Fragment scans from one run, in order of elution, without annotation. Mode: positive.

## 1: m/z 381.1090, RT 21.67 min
364.3096: 999
321.2325: 586
299.0729: 565
325.1334: 472
293.1274: 448
245.1526: 410
381.1133: 383
363.2782: 374
363.3427: 374
202.1075: 372
185.0977: 356
323.1534: 353
309.1762: 345
247.0372: 308

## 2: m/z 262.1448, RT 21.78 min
262.1429: 999
219.1404: 280
221.1543: 215
218.1429: 31
204.0076: 24
220.1666: 19
239.1653: 16
233.1864: 14
158.0001: 13
206.0748: 12
246.1053: 11
220.1590: 10
91.0541: 10
137.0577: 8

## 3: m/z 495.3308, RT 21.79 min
217.1402: 999
219.1562: 758
441.7981: 151
91.0548: 46
161.0965: 44
453.3051: 40
317.1433: 35
135.0636: 29
159.1161: 28
291.2194: 28
203.1073: 26
451.3487: 24
335.2018: 24
259.1768: 21

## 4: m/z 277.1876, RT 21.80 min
217.1393: 999
235.1673: 866
219.1544: 502
117.0721: 257
183.1174: 153
159.1176: 107
221.1129: 81
177.0931: 63
161.0979: 60
201.1347: 60
135.0602: 54
259.1674: 54
75.0268: 54
147.0814: 45

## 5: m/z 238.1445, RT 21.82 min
220.1587: 999
218.1427: 921
238.1460: 263
182.0792: 38
164.0738: 28
150.0816: 21
188.0947: 19
160.1170: 16
91.0546: 16
219.1536: 13
223.9221: 12
216.1228: 11

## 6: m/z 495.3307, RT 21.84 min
217.1400: 999
219.1554: 696
441.8062: 119
441.7860: 75
245.1781: 73
495.3370: 47
161.0957: 43
91.0571: 32
379.1822: 25
163.1133: 22
259.1659: 20
229.2247: 19
135.0580: 15

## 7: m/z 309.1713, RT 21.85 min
161.0957: 999
219.1393: 631
221.1559: 556
203.1068: 407
267.1990: 315
249.1885: 161
247.1738: 150
221.1175: 120
218.1425: 114
220.1584: 106
217.1418: 76
272.8779: 69
193.1576: 67
266.1977: 50

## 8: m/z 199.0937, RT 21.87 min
111.1165: 999
69.0716: 209
111.0415: 122
157.0597: 75
157.9757: 56
171.0805: 35
181.1157: 34
158.0665: 34
181.0875: 28
153.0685: 24
158.0280: 24
57.0741: 23
71.0485: 23
153.1246: 23

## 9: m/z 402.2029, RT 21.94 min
60.0575: 999
361.1805: 216
349.1315: 60
113.0645: 57
163.0790: 54
141.0962: 51
59.0647: 16

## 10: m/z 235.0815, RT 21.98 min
217.1950: 999
160.9899: 238
179.1060: 212
175.1486: 176
105.0338: 158
123.0444: 131
177.1623: 105
191.1788: 105
163.0757: 77
143.0024: 66
189.9879: 64
146.9959: 64
191.0561: 61
161.1314: 57

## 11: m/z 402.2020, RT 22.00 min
60.0580: 999
322.0110: 44

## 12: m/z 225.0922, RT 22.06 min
209.0303: 999
123.0031: 521
151.0355: 520
183.9678: 490
105.0332: 455
183.1170: 436
147.0415: 319
179.0633: 311
142.9377: 308
169.0839: 268
141.0410: 230
183.0984: 227
139.9732: 214
137.0602: 181

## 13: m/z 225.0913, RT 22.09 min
225.0906: 999
209.0270: 138
183.9609: 95
105.0335: 80
151.0336: 64
179.0597: 61
123.0025: 56
147.0434: 55
179.0334: 45
138.9680: 40
197.0839: 40
183.0930: 34
207.1213: 29
139.9751: 25

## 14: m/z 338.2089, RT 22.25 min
60.0574: 999
219.1753: 392
219.1679: 207
281.0534: 99
321.2717: 85
239.1583: 73
60.0841: 64
245.8873: 56
124.1001: 53
83.0858: 32
111.0794: 25
321.1953: 21
239.1690: 18

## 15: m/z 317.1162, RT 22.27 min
271.2587: 999
189.1219: 701
229.2083: 195
299.2163: 167
229.0140: 147
271.0862: 127
232.0300: 118
276.0577: 96
273.0561: 96
83.0864: 71
299.1772: 67
71.0898: 65
282.2631: 65
257.9053: 62

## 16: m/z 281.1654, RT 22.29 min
151.0269: 999
150.0257: 763
149.0223: 474
207.0916: 156
281.1646: 148
206.0838: 125
265.0262: 41
248.9865: 30
265.0067: 27
207.0780: 24
152.1698: 18
149.0705: 17
240.1623: 17
57.0722: 13

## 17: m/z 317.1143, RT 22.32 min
271.2657: 999
264.0228: 537
317.1121: 458
189.1350: 404
211.0260: 53

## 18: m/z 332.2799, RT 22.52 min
272.8852: 999
185.1107: 411
314.1788: 357
254.8673: 322
223.0499: 301
185.1280: 206
177.0721: 201
91.0530: 192
71.0887: 85
228.1984: 76
223.0626: 75
222.0491: 75
200.8609: 71
147.1125: 61

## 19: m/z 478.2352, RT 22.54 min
433.1758: 999
119.0851: 664
478.2309: 157
442.8017: 155
419.1171: 123
441.8170: 95
135.0807: 84
437.1916: 63
299.1036: 58
396.1339: 53
441.2206: 28
432.1372: 28
355.0687: 25
460.2502: 22

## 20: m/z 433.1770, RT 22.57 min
119.0854: 999
351.1287: 799
433.1830: 189
369.1471: 115
387.1412: 66
392.1525: 53
369.1283: 48
135.0769: 36
417.0262: 29
392.1711: 28
415.1729: 23
415.0981: 23
91.0563: 19
121.0854: 15

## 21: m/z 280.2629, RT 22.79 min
149.0217: 999
150.0266: 899
206.0873: 193
280.2613: 163
239.1587: 146
188.9842: 112
263.2339: 91
158.9739: 86
188.0138: 84
234.0205: 80
245.2254: 65
160.9888: 52
222.1657: 36
205.0945: 28

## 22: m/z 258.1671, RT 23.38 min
185.1159: 999
239.2321: 397
131.0036: 362
229.1441: 260
189.9998: 218
241.2120: 102
194.1242: 91
258.1649: 79
235.0281: 75
198.0989: 69
109.1004: 68
190.0110: 60
241.1857: 51
145.1231: 39

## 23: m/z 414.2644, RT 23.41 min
369.2030: 999
119.0843: 881
235.1390: 139
373.1392: 78
373.1629: 78
373.1983: 78
369.3707: 78
369.1375: 78
285.1289: 68
396.1174: 60
324.2849: 55
235.1290: 46
171.0043: 40
368.1596: 39

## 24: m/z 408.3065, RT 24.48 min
250.1799: 999
221.1760: 393
406.2839: 246
362.3080: 229
178.1215: 171
266.1664: 145
164.1078: 113
266.1807: 108
150.0884: 102
206.1463: 86
81.0181: 85
94.0273: 51
192.1399: 49
408.3095: 31

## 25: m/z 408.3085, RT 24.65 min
250.1768: 999
221.1739: 589
266.1720: 200
362.2957: 162
206.1463: 162
81.0197: 129
192.1322: 114
248.1575: 113
220.1661: 111
362.3131: 97
178.1215: 64
130.1546: 62
266.1837: 61
379.2912: 60

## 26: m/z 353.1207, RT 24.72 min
172.1139: 999
204.0884: 625
116.0515: 240
128.1499: 72
148.0329: 19

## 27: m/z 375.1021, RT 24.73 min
375.1021: 999
227.0745: 691
359.0648: 666
270.9974: 273
172.1121: 223
171.0144: 215
357.0657: 154
359.0891: 134
269.9937: 125
269.0022: 102
116.0539: 97
113.0574: 69
73.0467: 49
288.9993: 46

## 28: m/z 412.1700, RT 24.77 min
60.0578: 999
371.1649: 679
279.2193: 460
295.1765: 384
233.7711: 210
204.0869: 196
313.1673: 183
172.1198: 158
295.2144: 89
279.2435: 86
320.2444: 62
229.0619: 39
394.2353: 34
392.3830: 34

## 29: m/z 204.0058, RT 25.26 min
158.9725: 999
162.9788: 351
145.9604: 333
158.0034: 286
130.9764: 190
187.0293: 175
157.9654: 155
116.9509: 154
162.9428: 151
204.0076: 149
102.9487: 106
162.0960: 103
187.1301: 78
186.0751: 78

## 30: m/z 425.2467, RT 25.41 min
343.1913: 999
339.1937: 130
338.1901: 67
285.1105: 55
384.2291: 53
172.9903: 44
337.1900: 37
189.0209: 37
342.2051: 35
215.0407: 33
342.1786: 33
158.9715: 33
273.1106: 32
197.0608: 32

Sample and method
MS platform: TripleTOF 5600
Treatment: 5.13 M NaCl
Method: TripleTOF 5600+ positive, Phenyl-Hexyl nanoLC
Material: culture medium
Run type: medium control
Study: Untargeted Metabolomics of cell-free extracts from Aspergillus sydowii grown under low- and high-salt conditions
